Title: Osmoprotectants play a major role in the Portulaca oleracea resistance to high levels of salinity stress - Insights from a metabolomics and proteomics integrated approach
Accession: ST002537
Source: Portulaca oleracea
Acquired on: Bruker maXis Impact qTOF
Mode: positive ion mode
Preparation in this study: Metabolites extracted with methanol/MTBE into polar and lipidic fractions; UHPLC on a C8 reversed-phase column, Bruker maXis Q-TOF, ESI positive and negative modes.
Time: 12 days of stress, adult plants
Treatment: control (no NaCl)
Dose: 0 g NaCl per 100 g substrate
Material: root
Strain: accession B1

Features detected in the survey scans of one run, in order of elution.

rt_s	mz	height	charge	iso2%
5	340.3	1.7e3	-	-
5	521.4	1.7e3	-	-
5	435.4	1.7e3	-	-
5	630.4	1.7e3	-	-
5	742.6	1.7e3	-	-
5	1058.0	1.6e3	-	-
5	365.3	1.5e3	-	-
5	432.3	1.5e3	-	-
5	872.7	1.4e3	-	-
5	393.4	1.4e3	-	-
5	526.4	1.2e3	-	-
5	424.4	1.2e3	-	-
5	298.2	1.2e3	-	-
5	353.3	1.2e3	-	-
5	468.4	9.6e2	-	-
5	806.6	9.1e2	-	-
6	634.5	2.4e3	-	-
6	398.3	2.1e3	-	-
6	916.7	2.1e3	-	-
6	613.5	2.1e3	-	-
6	458.3	1.8e3	-	-
6	380.3	1.6e3	-	-
6	1579.9	1.3e3	-	-
6	512.4	1.1e3	-	-
6	438.4	9.8e2	-	-
6	311.2	2.3e3	-	-
6	718.8	2.2e3	-	-
6	990.8	2.0e3	-	-
6	375.0	1.8e3	-	-
6	354.3	1.7e3	-	-
6	383.3	1.6e3	-	-
6	624.8	1.3e3	-	-
6	1267.0	1.2e3	-	-
6	644.0	1.0e3	-	-
6	382.3	8.8e2	-	-
7	399.4	2.5e3	-	-
7	302.2	2.3e3	-	-
7	327.3	2.3e3	-	-
7	401.4	2.2e3	-	-
7	433.4	2.0e3	-	-
7	365.4	1.9e3	-	-
7	810.8	1.7e3	-	-
7	378.4	1.6e3	-	-
7	801.6	1.5e3	-	-
7	400.3	1.4e3	-	-
7	824.8	1.3e3	-	-
7	1311.9	1.1e3	-	-
7	439.4	1.1e3	-	-
7	413.4	1.1e3	-	-
7	628.6	1.1e3	-	-
7	392.4	1.0e3	-	-
7	935.6	9.3e2	-	-
7	944.0	9.1e2	-	-
7	1222.3	1.5e3	-	-
7	922.4	1.3e3	-	-
7	586.0	9.9e2	-	-
8	560.9	1.9e3	-	-
8	921.7	9.8e2	-	-
8	829.0	9.3e2	-	-
8	461.4	8.2e2	-	-
10	372.9	8.6e2	-	-
11	323.3	9.6e2	-	-
12	371.3	2.4e3	-	-
12	315.2	1.1e3	-	-
12	327.2	1.6e3	-	-
13	291.3	1.4e3	-	-
15	317.3	9.7e2	-	-
16	362.9	1.8e3	-	-
16	430.9	9.2e2	-	-
17	327.2	2.0e3	-	-
17	310.9	1.7e3	-	-
17	353.3	1.1e3	-	-
17	490.9	1.0e3	-	-
17	838.6	9.8e2	-	-
18	441.3	1.3e3	-	-
18	371.3	2.5e3	-	-
18	305.3	1.1e3	-	-
18	340.3	8.7e2	-	-
19	323.1	2.5e3	-	-
19	415.3	9.3e2	-	-
19	327.2	1.6e3	-	-
19	470.3	1.1e3	-	-
20	424.9	1.3e3	-	-
20	293.3	1.2e3	-	-
20	287.2	1.1e3	-	-
20	291.3	8.4e2	-	-
21	471.8	1.8e3	-	-
21	310.9	2.3e3	-	-
21	378.9	1.1e3	-	-
22	438.4	9.3e2	-	-
22	291.3	9.6e2	-	-
22	430.9	9.4e2	-	-
23	362.9	1.9e3	-	-
23	642.8	9.8e2	-	-
23	468.4	8.1e2	-	-
24	307.2	2.2e3	-	-
24	323.1	2.1e3	-	-
24	482.4	8.6e2	-	-
25	322.9	9.8e2	-	-
25	839.1	9.4e2	-	-
26	295.3	2.5e3	-	-
26	362.9	2.3e3	-	-
26	490.9	1.3e3	-	-
27	397.3	9.6e2	-	-
27	371.3	1.9e3	-	-
29	506.9	8.2e2	-	-
30	307.2	2.1e3	-	-
30	372.9	9.6e2	-	-
30	295.3	2.0e3	-	-
31	291.2	9.1e2	-	-
32	323.1	2.3e3	-	-
32	327.2	1.5e3	-	-
32	430.9	1.0e3	-	-
32	509.8	9.0e2	-	-
32	310.9	1.9e3	-	-
33	371.3	2.4e3	-	-
33	301.1	1.8e3	-	-
33	354.3	8.1e2	-	-
34	293.3	9.8e2	-	-
34	306.9	8.5e2	-	-
35	323.1	2.3e3	-	-
35	896.6	1.1e3	-	-
35	720.5	8.1e2	-	-
36	430.9	1.4e3	-	-
36	317.3	9.5e2	-	-
37	440.9	1.0e3	-	-
37	453.8	9.5e2	-	-
37	489.8	1.2e3	-	-
38	307.2	2.5e3	-	-
38	301.1	2.1e3	-	-
38	323.2	1.6e3	-	-
38	758.5	9.6e2	-	-
38	299.9	1.2e3	-	-
39	362.9	1.9e3	-	-
39	285.0	1.8e3	-	-
39	293.3	8.2e2	-	-
40	307.2	2.3e3	-	-
41	295.3	2.1e3	-	-
42	471.8	2.0e3	-	-
42	377.3	9.3e2	-	-
42	896.6	9.1e2	-	-
42	359.3	9.0e2	-	-
42	378.9	8.3e2	-	-
42	331.9	8.2e2	-	-
43	323.1	2.5e3	-	-
43	327.2	1.7e3	-	-
43	523.9	1.4e3	-	-
44	356.9	1.8e3	-	-
44	297.2	9.7e2	-	-
44	308.2	9.0e2	-	-
44	373.9	1.1e3	-	-
45	362.9	1.6e3	-	-
45	839.1	8.9e2	-	-
47	327.2	1.9e3	-	-
47	371.3	2.3e3	-	-
47	430.9	1.0e3	-	-
48	327.2	1.9e3	-	-
48	587.3	1.0e3	-	-
48	661.8	9.9e2	-	-
48	287.2	8.3e2	-	-
48	498.8	1.0e3	-	-
48	430.9	8.9e2	-	-
49	295.3	1.8e3	-	-
49	548.3	1.7e3	-	-
49	778.2	8.7e2	-	-
49	453.8	1.9e3	-	-
49	489.8	1.6e3	-	-
50	485.3	2.3e3	-	-
50	310.9	2.0e3	-	-
50	291.3	9.6e2	-	-
50	867.6	9.3e2	-	-
50	323.1	2.2e3	-	-
50	604.8	9.3e2	-	-
51	295.3	1.6e3	-	-
51	327.2	1.7e3	-	-
51	297.9	1.6e3	-	-
52	509.8	1.8e3	-	-
52	586.4	1.7e3	-	-
52	293.2	1.3e3	-	-
52	570.4	1.3e3	-	-
53	371.3	2.4e3	1	-
54	285.0	1.4e3	-	-
54	327.2	1.6e3	-	-
54	295.3	1.6e3	-	-
54	960.0	1.5e3	-	-
54	473.8	1.3e3	-	-
54	315.2	1.1e3	-	-
54	480.2	9.9e2	-	-
55	466.1	2.4e3	1	-
55	506.2	1.5e3	-	-
55	450.1	1.2e3	-	-
55	598.2	1.1e3	-	-
55	452.2	8.3e2	-	-
55	358.1	1.9e3	-	-
55	482.2	1.8e3	-	-
55	694.2	1.0e3	-	-
55	722.5	9.6e2	-	-
56	298.1	2.3e3	-	-
56	468.2	1.7e3	-	-
56	545.2	1.5e3	-	-
56	421.1	1.5e3	-	-
56	337.0	1.3e3	-	-
56	333.1	1.2e3	-	-
56	360.3	1.0e3	-	-
56	523.1	1.0e3	-	-
56	362.1	9.0e2	-	-
56	490.2	8.3e2	-	-
56	897.1	8.3e2	-	-
56	314.1	1.8e3	-	-
56	532.2	1.6e3	-	-
56	505.9	1.5e3	-	-
56	392.3	1.4e3	-	-
56	578.2	1.3e3	-	-
56	346.1	1.3e3	-	-
56	492.8	1.2e3	-	-
56	477.8	1.2e3	-	-
56	430.9	8.2e2	-	-
57	307.1	2.2e3	-	-
57	665.2	1.9e3	-	-
57	371.3	1.7e3	-	-
57	461.2	1.4e3	-	-
57	320.1	1.3e3	-	-
57	681.2	1.1e3	-	-
57	423.1	1.0e3	-	-
57	378.9	9.6e2	-	-
57	449.1	2.0e3	-	-
57	491.8	1.9e3	-	-
57	492.2	1.9e3	-	-
57	337.1	1.8e3	-	-
57	379.1	1.6e3	-	-
57	561.2	1.6e3	1	-
57	486.2	1.5e3	-	-
57	627.3	1.4e3	-	-
57	360.1	1.3e3	-	-
57	352.1	1.3e3	-	-
57	353.0	1.3e3	-	-
57	493.2	1.2e3	-	-
57	376.0	8.7e2	-	-
57	309.1	8.6e2	-	-
57	415.1	8.6e2	-	-
58	500.1	1.8e3	1	-
58	327.2	1.7e3	-	-
58	369.1	1.6e3	-	-
58	485.1	1.3e3	-	-
58	375.1	1.2e3	-	-
58	346.1	1.2e3	-	-
58	649.2	1.2e3	-	-
58	385.1	1.1e3	-	-
58	431.2	1.1e3	-	-
58	484.2	1.1e3	-	-
58	623.3	9.8e2	-	-
58	387.1	9.4e2	-	-
58	363.1	2.4e3	-	-
58	343.1	2.2e3	-	-
58	425.1	2.0e3	-	-
58	530.2	1.4e3	1	-
58	445.1	1.2e3	-	-
58	459.1	1.0e3	-	-
59	399.1	2.4e3	-	-
59	373.1	1.3e3	-	-
59	381.3	1.2e3	-	-
59	502.2	9.6e2	-	-
59	607.2	8.7e2	-	-
59	347.1	1.7e3	-	-
59	345.1	1.3e3	-	-
59	495.8	1.0e3	-	-
59	309.1	9.2e2	-	-
59	486.3	9.2e2	-	-
59	438.4	9.1e2	-	-
59	432.3	8.6e2	-	-
60	357.1	1.4e3	-	-
60	377.1	1.3e3	-	-
60	293.2	1.3e3	-	-
60	758.9	1.0e3	-	-
60	337.1	9.4e2	-	-
60	336.1	9.4e2	-	-
60	355.2	9.4e2	-	-
60	301.1	2.3e3	-	-
60	409.2	1.9e3	-	-
60	381.3	1.8e3	-	-
60	379.1	1.5e3	-	-
60	351.1	1.2e3	-	-
60	395.1	1.1e3	-	-
60	353.2	1.1e3	-	-
60	315.2	9.9e2	-	-
60	321.2	9.3e2	-	-
61	393.2	2.0e3	-	-
61	435.3	1.7e3	-	-
61	297.9	1.5e3	-	-
61	321.0	1.1e3	-	-
61	423.2	9.8e2	-	-
61	295.3	1.5e3	-	-
61	351.2	1.4e3	-	-
61	418.2	1.4e3	-	-
62	446.0	2.2e3	-	-
62	353.2	2.0e3	1	-
62	419.3	1.1e3	-	-
62	896.6	8.4e2	-	-
62	523.9	1.1e3	-	-
62	339.3	9.3e2	-	-
62	926.2	8.6e2	-	-
62	777.9	8.6e2	-	-
63	751.6	1.0e3	-	-
63	482.4	9.6e2	-	-
63	983.7	8.4e2	-	-
63	366.2	8.5e2	-	-
64	367.2	8.2e2	-	-
64	295.3	1.6e3	-	-
64	897.1	8.4e2	-	-
64	739.5	8.2e2	-	-
65	307.2	2.4e3	-	-
65	314.0	1.1e3	-	-
66	304.3	1.3e3	-	-
66	311.1	1.3e3	-	-
66	298.1	1.2e3	-	-
66	300.1	1.0e3	-	-
66	309.2	9.7e2	-	-
66	295.1	2.5e3	-	-
66	301.1	1.5e3	-	-
67	415.2	1.2e3	-	-
67	809.6	1.0e3	-	-
67	700.8	8.7e2	-	-
67	357.1	1.2e3	-	-
67	335.1	1.1e3	-	-
67	372.9	9.3e2	-	-
67	432.3	8.4e2	-	-
68	310.9	1.8e3	-	-
68	839.1	9.2e2	-	-
69	338.3	2.4e3	-	-
69	781.1	8.6e2	-	-
69	318.3	2.5e3	1	-
69	314.1	1.0e3	-	-
70	371.3	2.3e3	-	-
70	293.2	2.2e3	-	-
70	325.1	2.0e3	-	-
70	349.2	1.1e3	-	-
70	326.1	8.2e2	-	-
70	285.0	1.9e3	-	-
70	337.3	1.2e3	-	-
71	297.2	1.3e3	-	-
71	327.2	1.8e3	-	-
71	293.2	1.7e3	-	-
71	362.9	1.3e3	-	-
71	343.3	1.2e3	-	-
71	291.2	9.2e2	-	-
72	424.4	1.2e3	-	-
72	393.3	1.4e3	-	-
72	604.8	8.8e2	-	-
73	468.4	1.0e3	-	-
74	490.9	1.1e3	-	-
74	285.0	1.7e3	-	-
74	470.3	1.3e3	-	-
74	430.9	1.1e3	-	-
74	372.3	1.0e3	-	-
74	331.9	9.8e2	-	-
74	339.3	9.8e2	-	-
74	371.2	9.3e2	-	-
75	371.3	2.1e3	-	-
75	295.3	1.8e3	-	-
75	313.2	1.3e3	-	-
75	293.3	1.1e3	-	-
75	373.9	9.5e2	-	-
75	674.5	1.0e3	-	-
75	440.9	8.6e2	-	-
75	758.9	8.4e2	-	-
76	301.1	2.0e3	-	-
76	496.4	1.3e3	-	-
76	695.4	1.5e3	-	-
76	362.9	1.1e3	-	-
76	378.9	8.8e2	-	-
76	925.7	8.5e2	-	-
77	372.9	1.3e3	-	-
77	314.1	1.1e3	-	-
77	430.9	1.0e3	-	-
77	838.6	9.0e2	-	-
77	520.3	1.5e3	-	-
78	780.6	9.6e2	-	-
78	739.5	9.9e2	-	-
78	654.3	8.4e2	-	-
79	498.8	9.4e2	-	-
79	461.4	1.0e3	-	-
79	506.8	8.2e2	-	-
80	331.2	2.0e3	-	-
80	415.3	8.2e2	-	-
81	960.0	9.2e2	-	-
81	700.8	9.1e2	-	-
81	362.9	1.4e3	-	-
81	406.3	8.6e2	-	-
81	297.2	8.6e2	-	-
82	307.2	2.0e3	-	-
82	809.6	9.8e2	-	-
83	642.8	8.8e2	-	-
83	378.9	8.2e2	-	-
84	363.3	9.7e2	-	-
84	496.4	8.6e2	-	-
84	299.3	8.2e2	-	-
85	371.3	2.3e3	1	-
85	291.3	8.5e2	-	-
85	308.2	8.2e2	-	-
85	371.2	9.8e2	-	-
